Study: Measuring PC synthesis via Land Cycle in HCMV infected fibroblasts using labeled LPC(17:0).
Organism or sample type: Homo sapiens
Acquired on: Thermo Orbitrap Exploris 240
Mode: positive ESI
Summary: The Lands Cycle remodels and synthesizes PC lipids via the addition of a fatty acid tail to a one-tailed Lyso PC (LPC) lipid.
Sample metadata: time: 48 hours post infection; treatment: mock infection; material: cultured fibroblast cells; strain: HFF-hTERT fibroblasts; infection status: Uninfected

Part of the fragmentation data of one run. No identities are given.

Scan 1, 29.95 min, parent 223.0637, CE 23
M/Z: 65.0535 92.0151 223.0639
INTENSITY: 13 13 100

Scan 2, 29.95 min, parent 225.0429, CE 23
M/Z: 62.0403 126.0716 180.0028 225.0432
INTENSITY: 33 36 39 100

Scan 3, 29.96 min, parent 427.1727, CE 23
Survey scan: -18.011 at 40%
M/Z: 64.0820 147.1127 147.1821 181.1438 186.1133 202.0889 262.9579 272.9071 427.1720
INTENSITY: 19 17 18 18 16 37 17 18 100

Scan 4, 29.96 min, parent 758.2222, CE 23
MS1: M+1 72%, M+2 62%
M/Z: 147.8705 149.0452 167.0561 187.9714 221.0849 225.0432 239.0947 281.0510 295.1043 299.0618 341.0191 355.0696 359.0279 359.0527 415.0374 429.0884 503.1069 508.3172
INTENSITY: 4 12 10 3 10 9 16 27 5 100 8 38 39 3 33 58 56 4

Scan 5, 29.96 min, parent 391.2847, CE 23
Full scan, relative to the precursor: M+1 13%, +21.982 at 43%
M/Z: 52.9873 58.0331 209.0801 234.9480
INTENSITY: 90 100 90 90

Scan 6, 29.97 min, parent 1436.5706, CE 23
M/Z: 288.3269 637.0028 898.4844 1391.9861 1427.0673
INTENSITY: 72 74 80 100 77

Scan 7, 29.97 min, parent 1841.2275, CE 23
M/Z: 189.8885 202.0887 238.2964 240.1384 336.0014 913.4234 1758.6006
INTENSITY: 64 100 62 58 58 57 70

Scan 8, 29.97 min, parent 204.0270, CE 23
M/Z: 56.0865 58.0018 63.0351 67.0123 88.9781 90.8822 100.0037 108.9725 204.0270
INTENSITY: 12 13 11 12 12 10 10 11 100

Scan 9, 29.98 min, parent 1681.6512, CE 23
M/Z: 180.9179 182.2913 195.9678 202.2016 354.7359 435.0622 1294.6133
INTENSITY: 93 100 90 86 74 95 93

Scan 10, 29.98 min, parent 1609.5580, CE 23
M/Z: 181.8686 222.0283 349.6769 530.4686 734.2692 806.4511 1327.1200 1408.8838
INTENSITY: 84 81 84 88 84 100 98 98

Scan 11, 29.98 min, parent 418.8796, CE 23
M/Z: 64.5655 67.2774 83.1312 90.4241 92.6828 93.2175 141.7460 145.2603 146.2318 147.3379 151.4212 246.3499
INTENSITY: 94 88 89 81 88 93 83 100 83 86 99 88

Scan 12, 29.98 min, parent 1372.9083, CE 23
M/Z: 288.8018 309.8842 928.0304 1061.3792
INTENSITY: 83 76 100 97

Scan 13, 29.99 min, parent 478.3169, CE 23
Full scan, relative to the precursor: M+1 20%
M/Z: 314.9859 320.3631 332.1717 364.7340 399.2623
INTENSITY: 80 86 100 93 87

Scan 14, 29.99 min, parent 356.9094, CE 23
M/Z: 69.8833 110.0493 157.9489 209.2664 308.1622 331.8653
INTENSITY: 91 96 81 84 100 98

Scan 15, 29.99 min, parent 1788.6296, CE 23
M/Z: 166.5378 269.7062 439.7482 1221.4967 1498.2676
INTENSITY: 84 100 83 90 94

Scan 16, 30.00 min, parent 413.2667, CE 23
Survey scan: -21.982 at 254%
M/Z: 162.0747 215.2210 347.9491 413.2672
INTENSITY: 18 19 18 100

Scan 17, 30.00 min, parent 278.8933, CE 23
M/Z: 54.0606 71.9299 96.1260 150.9102 154.8300 159.1085 212.8269
INTENSITY: 98 100 77 86 95 84 84

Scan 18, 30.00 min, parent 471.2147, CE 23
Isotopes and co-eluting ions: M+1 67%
M/Z: 64.9516 107.1292 202.0655 215.1551 218.0312 471.2131
INTENSITY: 18 18 33 18 19 100
